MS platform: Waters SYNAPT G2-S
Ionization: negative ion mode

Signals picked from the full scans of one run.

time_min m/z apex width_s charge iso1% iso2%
11.75 326.186 1.2e2 40 - - -
11.83 722.776 5.7e2 28 - - -
11.83 154.948 3.4e2 48 - - -
11.83 265.948 1.8e2 49 - - -
11.83 737.760 1.7e2 25 - - -
11.89 730.808 3.4e2 36 - - -
11.89 233.154 2.3e2 56 - - -
11.89 834.744 2.1e2 53 - - -
11.89 798.707 2.1e2 61 - - -
11.89 808.752 1.7e2 36 - - -
11.95 196.024 4.2e2 101 - - -
11.95 501.850 2.2e2 16 - - -
11.95 782.736 2.1e2 48 - - -
11.95 838.681 2.1e2 53 - - -
11.95 770.704 1.7e2 56 - - -
12.03 134.061 4.9e2 44 - - -
12.03 442.894 3.4e2 15 - - -
12.03 402.904 3.3e2 76 - - -
12.03 569.834 3.3e2 68 - - -
12.08 389.160 4.0e2 31 - - -
12.08 338.866 3.3e2 132 - - -
12.08 553.865 2.8e2 40 - - -
12.08 340.864 2.1e2 48 - - -
12.08 805.730 1.8e2 76 - - -
12.08 721.774 1.7e2 36 - - -
12.08 296.872 1.7e2 36 - - -
12.16 638.813 4.7e2 92 - - -
12.16 762.752 4.4e2 36 - - -
12.16 830.738 3.4e2 44 - - -
12.16 585.814 2.2e2 28 - - -
12.16 197.992 2.1e2 64 - - -
12.16 618.756 1.9e2 25 - - -
12.16 278.969 1.8e2 40 - - -
12.16 810.757 1.7e2 28 - - -
12.16 308.960 1.6e2 48 - - -
12.16 228.885 1.2e2 53 - - -
12.16 669.775 1.1e2 28 - - -
12.22 311.200 3.6e2 88 - - -
12.22 265.951 2.9e2 36 - - -
12.22 668.751 2.4e2 25 - - -
12.22 686.740 2.3e2 77 - - -
12.30 518.816 3.1e2 68 - - -
12.30 576.776 2.2e2 33 - - -
12.36 432.857 7.3e2 51 - - -
12.36 209.079 4.0e2 120 - - -
12.36 491.357 3.5e2 109 - - -
12.36 606.870 2.3e2 36 - - -
12.41 832.760 2.5e2 33 - - -
12.41 224.999 2.4e2 40 - - -
12.41 349.011 2.1e2 33 - - -
12.41 844.753 2.0e2 28 - - -
12.41 275.026 1.8e2 23 - - -
12.49 213.037 4.1e2 60 - - -
12.49 600.782 3.2e2 72 - - -
12.49 167.032 2.8e2 64 - - -
12.49 835.765 1.9e2 28 - - -
12.49 142.928 1.7e2 21 - - -
12.49 137.024 1.7e2 20 - - -
12.55 409.309 4.0e2 136 - - -
12.55 144.045 3.4e2 51 - - -
12.55 337.203 3.3e2 32 - - -
12.55 752.735 2.8e2 69 - - -
12.55 376.906 1.8e2 25 - - -
12.55 807.753 1.4e2 36 - - -
12.63 321.210 1.3e3 33 1 19 -
12.63 425.257 5.2e2 32 - - -
12.63 395.128 3.4e2 49 - - -
12.63 847.728 2.4e2 33 - - -
12.63 185.007 2.4e2 61 - - -
12.63 172.941 2.0e2 120 - - -
12.63 422.824 1.9e2 23 - - -
12.63 532.797 1.8e2 41 - - -
12.69 279.163 1.5e3 23 - - -
12.69 379.155 1.4e3 56 1 32 -
12.69 292.986 4.0e2 71 - - -
12.69 183.012 3.8e2 65 - - -
12.69 796.708 3.2e2 84 - - -
12.69 377.162 3.0e2 20 - - -
12.69 307.193 3.0e2 53 - - -
12.69 599.086 2.3e2 36 - - -
12.69 492.360 2.0e2 28 - - -
12.69 447.143 1.9e2 20 - - -
12.69 197.959 1.7e2 36 - - -
12.69 340.203 1.6e2 15 - - -
12.77 804.736 9.3e2 33 - - -
12.77 820.717 4.2e2 48 - - -
12.77 181.992 3.2e2 112 - - -
12.77 560.795 2.7e2 25 - - -
12.77 278.969 2.6e2 15 - - -
12.77 602.778 2.4e2 33 - - -
12.77 531.105 2.2e2 45 - - -
12.82 178.051 1.2e3 285 - - -
12.82 822.712 3.5e2 64 - - -
12.82 774.797 3.2e2 32 - - -
12.82 256.902 3.0e2 69 - - -
12.82 154.947 2.9e2 51 - - -
12.82 824.712 2.8e2 25 - - -
12.82 812.678 2.4e2 33 - - -
12.82 832.790 2.3e2 15 - - -
12.82 417.893 2.2e2 36 - - -
12.82 172.957 2.0e2 33 - - -
12.88 516.817 5.6e2 68 - - -
12.88 433.869 1.9e2 41 - - -
12.88 515.129 1.8e2 33 - - -
12.96 364.868 5.2e2 80 - - -
12.96 239.068 3.2e2 36 - - -
12.96 128.035 3.0e2 89 - - -
12.96 225.956 2.7e2 68 - - -
13.02 351.220 7.8e2 36 - - -
13.02 157.011 7.6e2 127 - - -
13.02 736.756 5.1e2 33 - - -
13.02 313.172 4.6e2 32 - - -
13.02 586.803 3.8e2 109 - - -
13.02 271.063 3.2e2 51 - - -
13.02 356.158 3.2e2 53 - - -
13.02 757.816 2.0e2 45 - - -
13.10 213.015 8.7e2 91 - - -
13.10 138.019 4.3e2 36 - - -
13.10 726.721 3.9e2 43 - - -
13.10 843.751 3.6e2 32 - - -
13.10 121.029 3.1e2 56 - - -
13.10 233.973 2.0e2 64 - - -
13.15 705.813 4.9e2 23 - - -
13.23 129.976 1.5e3 48 - - -
13.23 736.750 1.3e3 33 - - -
13.23 432.853 1.0e3 28 - - -
13.23 820.708 9.5e2 15 - - -
13.23 654.788 8.9e2 15 - - -
13.23 764.756 7.4e2 45 - - -
13.23 642.762 5.0e2 20 - - -
13.23 170.944 4.9e2 144 - - -
13.23 197.963 4.5e2 24 - - -
13.23 349.910 4.3e2 28 - - -
13.23 341.002 3.9e2 32 - - -
13.23 392.876 3.5e2 28 - - -
13.23 747.786 3.4e2 20 - - -
13.23 644.761 3.4e2 48 - - -
13.23 265.949 2.6e2 28 - - -
13.23 200.858 2.4e2 53 - - -
13.23 137.892 2.3e2 32 - - -
13.23 585.814 2.1e2 32 - - -
13.23 838.684 1.9e2 43 - - -
13.29 584.801 1.3e3 25 - - -
13.29 773.794 1.2e3 12 - - -
13.29 814.771 1.2e3 20 - - -
13.29 622.841 1.1e3 15 - - -
13.29 790.762 1.1e3 15 - - -
13.29 280.906 1.1e3 15 - - -
13.29 778.735 8.6e2 32 - - -
13.29 722.777 7.7e2 15 - - -
13.29 570.829 7.2e2 12 - - -
13.29 848.763 7.0e2 12 - - -
13.29 626.788 7.0e2 68 - - -
13.29 612.812 6.9e2 12 - - -
13.29 128.959 6.6e2 124 - - -
13.29 558.802 6.6e2 23 - - -
13.29 696.773 6.5e2 32 - - -
13.29 266.932 6.2e2 23 - - -
13.29 794.706 6.1e2 23 - - -
13.29 836.757 5.7e2 15 - - -
13.29 637.820 5.7e2 35 - - -
13.29 308.916 5.5e2 28 - - -
13.29 705.801 4.9e2 15 - - -
13.29 752.724 4.7e2 25 - - -
13.29 806.779 4.6e2 20 - - -
13.29 835.763 4.6e2 15 - - -
13.29 333.937 4.4e2 15 - - -
13.29 333.925 3.8e2 56 - - -
13.29 824.758 3.5e2 23 - - -
13.29 670.765 3.4e2 40 - - -
13.29 780.778 3.2e2 15 - - -
13.29 574.770 2.8e2 15 - - -
13.29 836.686 2.5e2 63 - - -
13.29 132.900 2.4e2 69 - - -
13.35 474.840 9.4e2 121 - - -
13.35 798.710 2.7e2 28 - - -
13.43 114.989 8.4e2 20 - - -
13.49 164.927 1.4e3 16 - - -
13.49 135.971 1.1e3 25 - - -
13.49 149.995 8.8e2 32 - - -
13.49 268.867 7.2e2 16 - - -
13.49 158.933 4.2e2 16 - - -
13.49 340.834 4.0e2 36 - - -
13.57 168.989 1.3e3 16 - - -
13.57 184.877 1.1e3 13 - - -
13.57 173.871 9.2e2 20 - - -
13.57 261.850 8.3e2 25 - - -
13.63 132.868 1.1e3 28 - - -
13.63 224.062 9.5e2 23 - - -
13.63 246.073 6.2e2 28 - - -
13.63 229.874 6.1e2 48 - - -
13.63 238.077 5.8e2 20 - - -
13.63 225.897 4.3e2 31 - - -
13.63 231.871 3.1e2 20 - - -
13.63 274.859 2.3e2 41 - - -
13.63 345.536 2.0e2 25 - - -
13.63 341.864 1.9e2 33 - - -
13.71 307.855 1.5e3 28 1 23 -
13.71 263.866 1.1e3 28 - - -
13.71 149.929 4.0e2 28 - - -
